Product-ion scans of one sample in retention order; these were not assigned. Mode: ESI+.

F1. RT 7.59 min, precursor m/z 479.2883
184.8858,26%;
199.0997,14%;
227.2485,15%;
247.1627,20%;
265.1836,26%;
269.2407,18%;
283.2589,36%;
284.0063,16%;
314.2260,22%;
325.2151,14%;
367.2742,16%;
369.6582,24%;
371.1866,21%;
409.1642,24%;
413.2930,22%;
413.3214,26%;
416.2114,24%;
441.2816,16%;
451.1150,14%;
470.8087,29%;
474.2742,11%;
476.3353,12%;
476.9654,16%;
477.3175,15%;
477.3567,29%;
479.2886,100%

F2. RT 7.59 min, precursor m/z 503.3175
259.9655,8%;
283.2702,10%;
284.2646,9%;
358.7121,6%;
367.2685,7%;
371.2128,6%;
403.2355,9%;
425.2785,5%;
426.2970,5%;
435.1646,6%;
435.2027,9%;
439.1769,6%;
441.4070,7%;
446.6620,6%;
447.3900,10%;
473.3211,6%;
479.2370,6%;
492.3133,6%;
501.1851,5%;
501.2954,16%;
501.3748,62%;
501.8036,23%;
503.3184,100%

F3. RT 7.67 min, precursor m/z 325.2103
106.0745,5%;
165.9245,3%;
195.1375,6%;
208.8346,4%;
219.8628,4%;
237.2176,3%;
237.9416,3%;
246.2281,4%;
262.2329,5%;
263.2330,2%;
264.2317,2%;
276.2153,1%;
279.2331,13%;
280.2389,5%;
289.9302,3%;
307.2654,5%;
321.2648,3%;
323.2475,8%;
325.2120,100%

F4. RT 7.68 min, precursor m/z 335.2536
92.9421,7%;
101.0597,6%;
203.1672,9%;
209.0935,6%;
226.1249,9%;
272.1158,7%;
274.1881,11%;
292.2359,11%;
292.2597,7%;
303.3046,5%;
322.7970,6%;
325.1937,5%;
332.7491,5%;
333.1485,12%;
333.1848,10%;
333.2216,8%;
333.2721,7%;
333.3011,6%;
335.2578,100%

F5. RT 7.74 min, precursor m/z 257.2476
101.0538,27%;
123.1162,31%;
125.0964,32%;
131.1105,33%;
137.1354,26%;
171.1335,37%;
191.1822,38%;
215.1958,33%;
219.2085,27%;
221.2287,42%;
225.1386,34%;
237.1904,24%;
237.2118,15%;
255.0952,24%;
255.1835,26%;
257.2493,100%

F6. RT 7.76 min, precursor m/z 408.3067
94.0235,35%;
108.0390,28%;
121.1037,27%;
164.0225,27%;
164.1026,35%;
178.1147,26%;
185.0185,25%;
192.1394,32%;
194.1157,27%;
206.1597,52%;
207.1583,22%;
220.1612,28%;
221.1455,18%;
221.1768,92%;
222.1870,22%;
236.1609,42%;
237.1647,33%;
248.1663,36%;
249.1759,25%;
250.1791,100%;
250.2167,19%;
251.1773,50%;
251.2693,12%;
252.1756,22%;
265.1675,20%;
266.1745,88%;
267.1771,45%;
268.1837,21%;
301.6984,15%;
339.2905,27%;
351.2165,21%;
362.2918,44%;
373.1987,28%;
394.3962,25%;
405.3015,16%;
406.2855,40%

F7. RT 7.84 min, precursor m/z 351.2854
88.9863,8%;
126.9842,20%;
127.0739,15%;
139.9275,8%;
184.9292,14%;
185.8045,13%;
188.0876,7%;
194.9957,14%;
214.8395,16%;
220.1787,12%;
242.1910,14%;
262.1491,17%;
269.2343,18%;
289.2698,17%;
294.9368,7%;
295.8296,11%;
313.2214,12%;
313.3025,18%;
315.1830,6%;
320.8725,13%;
325.2152,18%;
331.3069,27%;
333.1994,8%;
349.0565,11%;
349.1681,13%;
349.2025,11%;
349.2425,10%;
349.2733,23%;
351.2851,100%

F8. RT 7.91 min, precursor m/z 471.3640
98.9242,4%;
202.9064,8%;
254.2247,9%;
292.3312,7%;
327.8624,5%;
369.2415,4%;
376.7677,7%;
378.2914,7%;
406.3111,5%;
423.8107,8%;
438.3102,4%;
456.3383,8%;
460.7622,10%;
468.7945,7%;
469.3333,6%;
469.3652,8%;
469.3833,3%;
469.4004,7%;
471.3634,100%

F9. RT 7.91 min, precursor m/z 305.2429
107.0484,25%;
163.1139,34%;
181.1247,27%;
209.1541,24%;
238.0830,27%;
254.8312,10%;
289.2548,32%;
302.8681,23%;
305.2444,100%

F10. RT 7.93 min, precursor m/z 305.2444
91.0560,16%;
118.8972,12%;
121.0949,13%;
131.0784,16%;
133.1050,19%;
175.8782,14%;
204.2381,15%;
247.2479,15%;
257.8071,11%;
273.2890,7%;
288.2719,13%;
303.1976,10%;
305.2453,100%

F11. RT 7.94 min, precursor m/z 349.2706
157.8894,5%;
177.0124,3%;
196.1591,10%;
211.0146,3%;
223.0853,5%;
244.2613,9%;
263.1618,5%;
265.2711,4%;
289.8149,4%;
305.2521,8%;
306.2509,11%;
312.3062,7%;
314.9497,6%;
333.0866,3%;
334.3701,6%;
345.3145,2%;
346.2138,6%;
347.2529,18%;
347.2849,9%;
349.2700,100%

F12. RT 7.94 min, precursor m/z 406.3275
218.1544,8%;
226.8287,7%;
236.1734,7%;
240.9844,6%;
244.8495,4%;
250.1914,8%;
251.1872,7%;
291.8378,4%;
313.0417,3%;
327.2318,6%;
334.1409,4%;
339.2201,7%;
340.2368,5%;
357.2172,5%;
357.3902,8%;
358.2448,5%;
358.2976,10%;
360.3180,19%;
361.3253,12%;
362.2945,5%;
363.1247,5%;
370.3358,6%;
375.6672,3%;
383.4103,8%;
389.2587,3%;
389.4315,7%;
391.3230,5%;
396.7870,7%;
403.2076,6%;
404.2273,6%;
404.2633,5%;
404.2993,6%;
406.3296,100%

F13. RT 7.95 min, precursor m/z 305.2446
112.0706,9%;
137.1326,14%;
149.1310,7%;
222.8413,18%;
229.1695,7%;
238.0855,6%;
272.2565,13%;
285.2214,10%;
303.2278,9%;
305.2430,100%

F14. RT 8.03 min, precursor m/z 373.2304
110.9610,23%;
114.0282,7%;
152.9888,8%;
153.1169,6%;
219.1698,19%;
258.1780,17%;
302.1998,10%;
316.2191,23%;
326.2317,27%;
333.2829,21%;
334.2865,17%;
339.9671,24%;
343.8442,16%;
355.2751,9%;
361.0758,21%;
370.2823,17%;
370.3129,9%;
371.1982,23%;
373.2315,100%

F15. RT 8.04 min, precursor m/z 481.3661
109.0988,8%;
207.0695,6%;
228.2728,5%;
267.1612,8%;
315.2218,10%;
341.2399,4%;
361.1061,7%;
365.1566,9%;
371.1368,4%;
389.6909,6%;
398.3311,7%;
399.7024,10%;
407.2984,7%;
436.3662,7%;
438.2058,10%;
440.0826,7%;
441.2148,7%;
460.3520,7%;
472.2567,8%;
474.4304,3%;
477.3785,8%;
477.9832,12%;
478.9497,3%;
479.3458,13%;
481.3611,100%

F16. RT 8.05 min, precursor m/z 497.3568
215.8152,12%;
226.9522,14%;
294.9482,15%;
312.2398,11%;
319.1780,11%;
330.2273,12%;
331.2191,27%;
354.0986,16%;
355.2606,22%;
355.2906,15%;
357.2741,14%;
379.2678,17%;
381.2774,62%;
382.2722,20%;
384.0113,11%;
386.0108,14%;
394.4480,13%;
395.2897,31%;
399.2892,12%;
414.3046,14%;
430.9104,13%;
438.3166,15%;
439.3174,33%;
449.4474,13%;
450.3297,17%;
455.1157,12%;
455.1381,14%;
455.1956,15%;
456.1133,16%;
461.4036,14%;
466.3059,24%;
490.5977,14%;
494.3210,16%;
495.1975,12%;
495.8311,12%;
497.3598,100%

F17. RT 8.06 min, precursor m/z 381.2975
133.1030,12%;
179.0016,7%;
242.8763,12%;
315.2281,22%;
316.2318,8%;
333.2324,7%;
344.3209,9%;
345.3113,9%;
356.0413,12%;
363.3262,13%;
365.3168,8%;
378.3033,11%;
379.2329,10%;
381.2971,100%

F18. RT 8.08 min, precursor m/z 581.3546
105.0685,12%;
158.9695,13%;
221.0867,11%;
236.2014,14%;
247.1726,17%;
260.7529,8%;
294.9407,13%;
308.3309,11%;
313.2149,11%;
315.2294,13%;
431.9380,11%;
437.2571,12%;
439.2696,11%;
440.9774,11%;
446.8986,12%;
449.2663,10%;
502.4300,12%;
506.4173,10%;
526.4805,10%;
537.8438,18%;
547.8647,15%;
560.2842,11%;
565.5115,9%;
570.3684,13%;
578.4566,17%;
579.3592,13%;
579.4293,11%;
579.4671,22%;
581.3591,100%

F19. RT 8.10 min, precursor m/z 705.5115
226.9619,18%;
319.2067,9%;
352.2884,11%;
353.2342,12%;
353.2641,9%;
362.9297,14%;
389.2359,14%;
399.2615,11%;
498.8987,11%;
500.2820,9%;
501.0212,9%;
537.3120,12%;
537.3593,12%;
537.8636,14%;
559.3329,11%;
566.8990,11%;
580.0104,19%;
583.3657,13%;
596.0041,17%;
634.4711,9%;
637.4725,10%;
656.4203,14%;
659.0286,16%;
669.4025,12%;
669.9153,9%;
670.4099,12%;
675.4686,11%;
683.3908,26%;
683.7193,22%;
684.0792,16%;
684.4481,10%;
702.0817,12%;
702.4351,12%;
702.6271,21%;
703.0524,15%;
705.5120,100%

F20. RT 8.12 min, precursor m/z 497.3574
123.0389,8%;
155.0267,11%;
226.9505,33%;
229.2153,8%;
237.9327,8%;
287.1954,7%;
294.9405,8%;
303.2599,8%;
309.2296,7%;
315.2238,7%;
316.2266,8%;
331.2264,8%;
347.2447,8%;
381.2773,15%;
382.2617,8%;
382.2894,8%;
383.2083,10%;
395.3142,8%;
396.1615,9%;
399.2972,7%;
400.4633,7%;
413.2965,9%;
423.2816,11%;
429.3069,8%;
438.2897,8%;
438.3230,7%;
439.3242,19%;
440.3045,8%;
440.3338,8%;
458.1219,8%;
480.4481,7%;
494.3022,28%;
494.3364,11%;
494.8037,18%;
495.3444,18%;
497.3588,100%

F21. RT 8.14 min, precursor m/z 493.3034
125.1006,7%;
143.1431,7%;
162.0988,5%;
195.1015,8%;
231.9655,5%;
243.2206,7%;
244.1869,7%;
252.7324,7%;
310.8696,5%;
311.2874,5%;
312.2960,4%;
313.2569,6%;
341.2513,8%;
361.2350,7%;
365.0695,8%;
378.2722,5%;
379.2444,5%;
379.2871,7%;
381.2971,6%;
383.2198,4%;
385.2290,7%;
422.2185,7%;
436.4498,5%;
437.2942,13%;
439.3211,8%;
459.1490,5%;
461.3394,6%;
491.3569,6%;
493.3066,100%

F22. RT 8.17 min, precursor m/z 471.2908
159.1123,25%;
200.9576,20%;
218.0369,14%;
263.1148,17%;
270.9764,16%;
311.2976,13%;
407.3547,8%;
430.3462,17%;
437.2814,14%;
451.3942,14%;
454.3506,16%;
461.6682,19%;
467.8296,20%;
469.1693,15%;
471.2901,100%

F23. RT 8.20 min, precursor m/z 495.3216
98.9322,14%;
131.9985,12%;
158.9719,12%;
195.1294,13%;
226.9505,20%;
289.2194,8%;
311.2946,15%;
321.1546,7%;
330.8172,9%;
331.1649,10%;
362.9319,7%;
380.2065,11%;
381.2628,15%;
399.2893,8%;
404.1880,9%;
420.3111,7%;
424.2415,10%;
430.9209,12%;
439.3342,20%;
453.3373,15%;
454.3470,13%;
456.8364,8%;
481.2573,10%;
492.6852,12%;
493.2064,12%;
493.2862,26%;
493.3461,8%;
493.3968,19%;
493.8052,14%;
495.3275,100%

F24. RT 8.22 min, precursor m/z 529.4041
123.1119,12%;
166.0992,13%;
191.1384,10%;
201.1557,8%;
259.9181,8%;
279.2343,8%;
281.1232,8%;
283.2596,12%;
285.2798,13%;
330.2350,8%;
379.9236,6%;
401.3405,12%;
406.3640,7%;
431.2725,9%;
432.5092,9%;
444.9109,7%;
451.3487,10%;
463.1985,11%;
465.3629,7%;
475.7156,16%;
485.4322,7%;
495.3195,19%;
495.3364,8%;
495.3506,13%;
495.8273,9%;
496.3602,11%;
499.3390,6%;
499.3746,8%;
515.4330,8%;
526.9970,14%;
527.2821,10%;
527.3464,17%;
529.4036,100%

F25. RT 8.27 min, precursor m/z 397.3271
185.1351,10%;
191.0720,7%;
226.9638,15%;
231.2930,12%;
256.9740,9%;
271.2564,13%;
328.9084,2%;
329.2369,29%;
354.2782,5%;
374.2147,12%;
395.3139,16%;
397.3306,100%

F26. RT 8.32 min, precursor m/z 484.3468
185.1270,30%;
214.1559,80%;
214.2188,27%;
217.1740,35%;
219.2231,57%;
243.1679,36%;
347.2632,35%;
372.2539,59%;
388.2763,33%;
391.3590,22%;
430.3012,30%;
445.3133,35%;
481.2572,40%;
481.3653,61%;
481.7550,39%;
482.1745,19%;
482.2051,19%;
482.2628,44%;
482.3711,100%;
482.7691,19%

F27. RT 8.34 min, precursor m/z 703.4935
158.9657,27%;
159.9695,10%;
226.9420,13%;
247.2034,10%;
294.9435,9%;
299.1869,10%;
362.9279,9%;
363.9141,13%;
397.8940,8%;
430.9148,27%;
431.9129,10%;
444.1839,9%;
498.9098,22%;
566.8781,13%;
580.6710,14%;
617.4503,12%;
634.4800,10%;
695.4672,9%;
697.0532,10%;
699.4590,14%;
699.9819,15%;
700.4831,11%;
700.5705,9%;
701.4431,16%;
701.4814,15%;
701.5656,15%;
701.7430,13%;
703.4929,100%

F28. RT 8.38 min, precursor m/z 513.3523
108.1469,28%;
123.0434,31%;
125.0785,11%;
126.0017,19%;
149.0489,27%;
183.0991,32%;
226.9611,34%;
244.0224,10%;
266.2516,21%;
283.2830,23%;
297.2227,100%;
298.2322,25%;
306.8963,16%;
311.0069,19%;
311.2245,28%;
320.7733,17%;
325.3056,31%;
339.1702,25%;
339.2155,22%;
340.2303,29%;
353.2418,25%;
355.2531,25%;
357.2707,20%;
379.0976,21%;
379.9157,23%;
380.2999,21%;
389.2694,18%;
397.2721,22%;
400.6946,16%;
415.9323,12%;
450.3006,12%;
453.3084,39%;
455.3277,15%;
494.4453,17%;
510.3935,20%;
511.3337,24%

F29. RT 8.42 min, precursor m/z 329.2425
126.1670,12%;
169.0879,12%;
192.9973,5%;
285.2862,8%;
286.2740,9%;
286.3191,10%;
287.2730,15%;
289.1652,14%;
293.9911,12%;
304.3053,16%;
327.1739,14%;
327.2215,11%;
327.2863,13%;
329.2426,100%

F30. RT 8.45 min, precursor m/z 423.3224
109.0989,11%;
153.1516,4%;
209.1917,12%;
216.9160,15%;
228.1980,19%;
253.2580,15%;
256.1899,16%;
276.1429,14%;
290.2458,14%;
314.0819,16%;
341.2110,12%;
349.7675,10%;
355.2555,14%;
356.2630,19%;
420.2131,17%;
420.9274,11%;
421.2664,9%;
421.3045,29%;
421.3358,12%;
423.3228,100%

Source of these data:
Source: Homo sapiens
Instrument: maXis
Preparation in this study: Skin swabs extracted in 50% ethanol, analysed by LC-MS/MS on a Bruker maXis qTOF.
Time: day 6
Material: facial skin swab
Project: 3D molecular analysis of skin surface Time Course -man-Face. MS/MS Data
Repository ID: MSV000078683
